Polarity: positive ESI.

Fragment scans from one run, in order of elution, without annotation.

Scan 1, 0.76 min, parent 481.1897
Peak m/z = 63.0320, 70.0655, 91.8883, 110.0714, 120.0810, 147.9769, 193.8712, 214.9207, 248.0246, 252.0255, 320.8279, 454.7900, 481.1891
intensity = 36, 54, 45, 52, 61, 43, 54, 45, 44, 103, 50, 47, 999

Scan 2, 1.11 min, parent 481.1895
Peak m/z = 91.8894, 120.0812, 159.9249, 172.8858, 267.9537, 384.0970, 407.2333, 421.1685, 435.6795, 481.1893
intensity = 56, 92, 56, 62, 65, 68, 70, 126, 70, 999

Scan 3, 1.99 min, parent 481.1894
Peak m/z = 61.0697, 65.0154, 65.9688, 70.0654, 84.0810, 86.0965, 144.1292, 183.1261, 184.9326, 236.9856, 269.2616, 320.0266, 463.1774, 481.1892
intensity = 60, 60, 54, 106, 123, 108, 61, 78, 77, 72, 70, 71, 82, 999

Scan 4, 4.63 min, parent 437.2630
Peak m/z = 51.0601, 56.8973, 70.0655, 89.0597, 90.9768, 91.8888, 95.0857, 101.0599, 104.0220, 116.8833, 123.0807, 133.0860, 133.1017, 149.1330, 192.1985, 203.7885, 245.0273, 273.7680, 336.2904, 416.2945, 437.2636
intensity = 49, 48, 78, 60, 90, 94, 98, 63, 55, 64, 69, 63, 64, 71, 61, 68, 64, 59, 66, 64, 999

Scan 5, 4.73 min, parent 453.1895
Peak m/z = 50.0658, 67.0546, 70.0657, 79.0542, 81.0701, 89.0599, 91.0541, 95.0856, 105.0701, 133.0862, 135.1173, 195.8614, 239.1487, 273.1933, 293.0730, 305.1451, 324.3993, 334.9300, 413.2664, 435.9958, 436.3435, 453.1886
intensity = 54, 84, 67, 77, 123, 171, 76, 85, 83, 141, 79, 73, 196, 73, 76, 71, 69, 86, 195, 71, 92, 999

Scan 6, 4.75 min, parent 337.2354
Peak m/z = 60.0448, 67.0546, 69.0701, 79.0545, 83.0493, 84.0810, 87.0443, 93.0700, 95.0855, 97.0647, 107.0857, 121.8565, 135.0030, 135.1174, 185.1823, 214.8402, 253.2887, 267.8020, 337.2350
intensity = 70, 64, 51, 47, 46, 43, 42, 47, 63, 49, 69, 50, 56, 56, 41, 48, 45, 55, 999

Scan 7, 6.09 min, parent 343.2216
Peak m/z = 81.0701, 89.0597, 95.0857, 109.1014, 343.2221
intensity = 10, 5, 5, 6, 999

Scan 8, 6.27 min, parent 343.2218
Peak m/z = 56.9874, 62.9780, 62.9821, 69.0702, 86.9379, 87.0442, 89.0599, 90.9767, 91.8602, 95.0856, 99.0441, 129.0912, 133.0862, 142.9061, 163.0754, 177.8385, 184.8893, 193.8709, 240.2326, 271.2932, 310.7560, 343.2220
intensity = 22, 26, 33, 32, 28, 31, 61, 43, 28, 30, 34, 31, 30, 29, 51, 27, 31, 34, 30, 35, 29, 999
